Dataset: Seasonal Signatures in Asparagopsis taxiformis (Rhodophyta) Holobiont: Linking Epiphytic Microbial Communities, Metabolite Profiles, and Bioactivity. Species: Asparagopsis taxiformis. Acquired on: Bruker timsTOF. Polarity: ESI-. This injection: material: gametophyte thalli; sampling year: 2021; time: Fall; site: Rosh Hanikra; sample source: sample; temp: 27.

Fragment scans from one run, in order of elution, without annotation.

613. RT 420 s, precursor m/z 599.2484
m/z	303.0164	423.1828
Abund	875	1000

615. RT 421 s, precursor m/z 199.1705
m/z	199.1695
Abund	1000

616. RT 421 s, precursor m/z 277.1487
m/z	263.1338	277.1499
Abund	308	1000

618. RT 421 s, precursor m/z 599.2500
m/z	182.9957	205.9867	228.9811	303.0135	321.0298	465.1846	599.2556
Abund	730	667	603	619	1000	587	603

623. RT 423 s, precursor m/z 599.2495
m/z	174.9693	204.9804	246.9877	303.0025	303.0139	381.1699	423.1773
Abund	280	507	1000	340	620	360	793

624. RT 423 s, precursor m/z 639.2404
m/z	144.9595	208.0735	299.0471	401.0103	555.2850	556.2858	579.2753
Abund	400	450	620	550	760	1000	490

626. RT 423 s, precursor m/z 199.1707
m/z	199.1699
Abund	1000

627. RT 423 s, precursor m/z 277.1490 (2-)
m/z	277.1487	278.6509	457.3371	458.3383	506.9194
Abund	1000	27	98	68	28

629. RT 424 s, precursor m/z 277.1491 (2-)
m/z	232.4477	242.5736	274.1801	277.1486	457.3370	458.3307	458.3411
Abund	17	25	30	1000	146	33	33

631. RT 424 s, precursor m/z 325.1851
m/z	325.1855
Abund	1000

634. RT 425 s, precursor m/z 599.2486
m/z	182.9988	204.9767	245.0410	246.9873	303.0128	343.0015	381.1686	423.1810	599.2468
Abund	393	283	214	324	1000	254	272	994	237

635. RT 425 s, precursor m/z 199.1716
m/z	199.1691
Abund	1000

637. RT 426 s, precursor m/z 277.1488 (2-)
m/z	274.1823	277.1481	457.3342	458.3386	459.3334
Abund	24	1000	119	32	17

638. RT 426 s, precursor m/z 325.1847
m/z	284.1598	325.1842
Abund	43	1000

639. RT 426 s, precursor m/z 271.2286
m/z	188.9386
Abund	1000

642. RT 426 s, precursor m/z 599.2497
m/z	182.9991	204.9786	303.0148	321.0220	381.1702	423.1795	424.1797
Abund	378	513	1000	311	361	588	336

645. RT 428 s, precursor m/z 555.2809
m/z	116.9247	164.9868	208.0002	225.0092	255.2357	299.0417	475.3115	475.3481	476.3482	555.2842
Abund	8	8	10	35	9	14	7	35	14	1000

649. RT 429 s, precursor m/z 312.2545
m/z	126.9024
Abund	1000

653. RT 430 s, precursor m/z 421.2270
m/z	325.1857
Abund	1000

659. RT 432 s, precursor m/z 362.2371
m/z	298.1551	362.2375
Abund	201	1000

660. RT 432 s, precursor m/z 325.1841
m/z	183.0133	325.1843
Abund	74	1000

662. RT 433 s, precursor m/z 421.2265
m/z	325.1848	421.2278
Abund	119	1000

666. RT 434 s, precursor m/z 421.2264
m/z	421.2264
Abund	1000

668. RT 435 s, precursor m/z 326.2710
m/z	184.0207	326.2694
Abund	1000	930

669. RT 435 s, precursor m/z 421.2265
m/z	421.2269
Abund	1000

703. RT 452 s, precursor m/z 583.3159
m/z	225.0120	583.3160
Abund	143	1000

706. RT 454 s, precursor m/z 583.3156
m/z	116.9276	583.3137
Abund	296	1000

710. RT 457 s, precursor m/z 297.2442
m/z	141.1277	155.1066	221.0666	297.2455
Abund	361	240	229	1000

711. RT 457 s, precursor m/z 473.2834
m/z	368.9006	473.2838
Abund	141	1000

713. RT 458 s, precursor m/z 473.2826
m/z	362.0681	473.2837
Abund	113	1000

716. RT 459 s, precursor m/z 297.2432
m/z	239.0760	297.2404
Abund	301	1000

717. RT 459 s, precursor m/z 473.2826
m/z	473.2809
Abund	1000

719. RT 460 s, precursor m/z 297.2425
m/z	279.2335	297.2437
Abund	200	1000

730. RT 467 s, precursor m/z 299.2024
m/z	181.8495	221.0641	239.0785	240.0791	297.2425	299.2019
Abund	23	23	45	39	84	1000

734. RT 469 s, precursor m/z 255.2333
m/z	255.2347
Abund	1000

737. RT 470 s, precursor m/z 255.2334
m/z	255.2334
Abund	1000

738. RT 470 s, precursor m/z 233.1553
m/z	233.1553
Abund	1000

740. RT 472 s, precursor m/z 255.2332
m/z	255.2343
Abund	1000

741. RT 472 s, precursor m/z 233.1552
m/z	233.1546
Abund	1000

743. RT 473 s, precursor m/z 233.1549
m/z	233.1553
Abund	1000

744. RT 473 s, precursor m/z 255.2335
m/z	135.9448	255.2332
Abund	154	1000

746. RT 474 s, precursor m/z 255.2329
m/z	255.2330
Abund	1000

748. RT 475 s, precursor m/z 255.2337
m/z	136.5933	255.2336
Abund	135	1000

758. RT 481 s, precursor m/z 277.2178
m/z	277.2173
Abund	1000

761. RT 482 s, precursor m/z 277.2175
m/z	277.2203
Abund	1000

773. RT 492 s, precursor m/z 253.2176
m/z	253.2182
Abund	1000

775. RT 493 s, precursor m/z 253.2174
m/z	253.2180
Abund	1000

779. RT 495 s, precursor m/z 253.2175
m/z	253.2183
Abund	1000

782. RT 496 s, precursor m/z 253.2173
m/z	253.2182
Abund	1000

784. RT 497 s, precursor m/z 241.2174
m/z	241.2163
Abund	1000

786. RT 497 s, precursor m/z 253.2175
m/z	235.2075	253.2170
Abund	51	1000

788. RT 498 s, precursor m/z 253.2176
m/z	253.2173
Abund	1000

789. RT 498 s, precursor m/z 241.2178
m/z	241.2174
Abund	1000

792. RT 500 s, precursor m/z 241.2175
m/z	241.2182
Abund	1000

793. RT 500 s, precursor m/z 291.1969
m/z	291.1968
Abund	1000

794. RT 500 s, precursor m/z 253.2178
m/z	253.2167
Abund	1000

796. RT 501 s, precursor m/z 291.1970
m/z	140.8132	291.1957
Abund	82	1000

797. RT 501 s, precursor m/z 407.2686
m/z	389.2539	390.2554	391.2443	407.2672
Abund	1000	311	116	391

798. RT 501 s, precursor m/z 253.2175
m/z	253.2169
Abund	1000

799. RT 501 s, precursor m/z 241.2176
m/z	241.2177
Abund	1000

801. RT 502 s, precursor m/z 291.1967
m/z	291.1973
Abund	1000

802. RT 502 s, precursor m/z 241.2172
m/z	241.2182
Abund	1000

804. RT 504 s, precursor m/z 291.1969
m/z	291.1959
Abund	1000

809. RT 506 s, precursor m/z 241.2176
m/z	241.2168
Abund	1000

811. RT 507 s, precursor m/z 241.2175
m/z	151.0374	241.2171
Abund	46	1000

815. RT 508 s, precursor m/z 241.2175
m/z	241.2171
Abund	1000

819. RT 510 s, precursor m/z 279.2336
m/z	279.2336
Abund	1000

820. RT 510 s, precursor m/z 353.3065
m/z	335.2986	353.3065
Abund	101	1000

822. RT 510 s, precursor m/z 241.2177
m/z	222.0692	241.2176
Abund	102	1000

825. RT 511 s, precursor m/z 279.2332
m/z	279.2331
Abund	1000

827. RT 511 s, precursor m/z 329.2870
m/z	311.2731	313.2608	329.2886
Abund	79	63	1000

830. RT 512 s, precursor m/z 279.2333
m/z	261.2232	279.2335
Abund	31	1000

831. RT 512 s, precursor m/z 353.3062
m/z	309.2080	353.3068
Abund	79	1000

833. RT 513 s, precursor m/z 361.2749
m/z	317.2848	361.2753
Abund	663	1000

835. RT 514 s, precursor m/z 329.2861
m/z	264.8214	311.2767	313.2540	314.2566	329.2873
Abund	48	117	106	78	1000

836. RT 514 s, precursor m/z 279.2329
m/z	174.8400	279.2332
Abund	44	1000

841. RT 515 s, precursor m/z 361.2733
m/z	317.2841	361.2750
Abund	663	1000

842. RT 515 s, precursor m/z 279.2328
m/z	279.2328	279.2541
Abund	1000	51

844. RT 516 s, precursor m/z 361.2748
m/z	301.2218	317.2852	361.2770
Abund	198	407	1000

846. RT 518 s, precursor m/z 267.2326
m/z	206.1608	267.2325
Abund	275	1000

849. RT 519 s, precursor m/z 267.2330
m/z	206.1637	267.2317
Abund	1000	772

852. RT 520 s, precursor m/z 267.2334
m/z	206.1668	267.2332
Abund	264	1000

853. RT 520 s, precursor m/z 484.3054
m/z	312.2914
Abund	1000

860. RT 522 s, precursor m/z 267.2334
m/z	267.2341
Abund	1000

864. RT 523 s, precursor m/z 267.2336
m/z	267.2329
Abund	1000

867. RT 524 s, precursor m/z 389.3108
m/z	389.2172
Abund	1000

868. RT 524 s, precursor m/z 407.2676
m/z	389.2572	390.2556	407.2642
Abund	1000	411	448

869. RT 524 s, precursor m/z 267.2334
m/z	267.2343
Abund	1000

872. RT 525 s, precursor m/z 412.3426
m/z	367.2644
Abund	1000

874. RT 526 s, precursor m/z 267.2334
m/z	267.2332
Abund	1000

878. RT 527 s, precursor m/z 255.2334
m/z	255.2313
Abund	1000
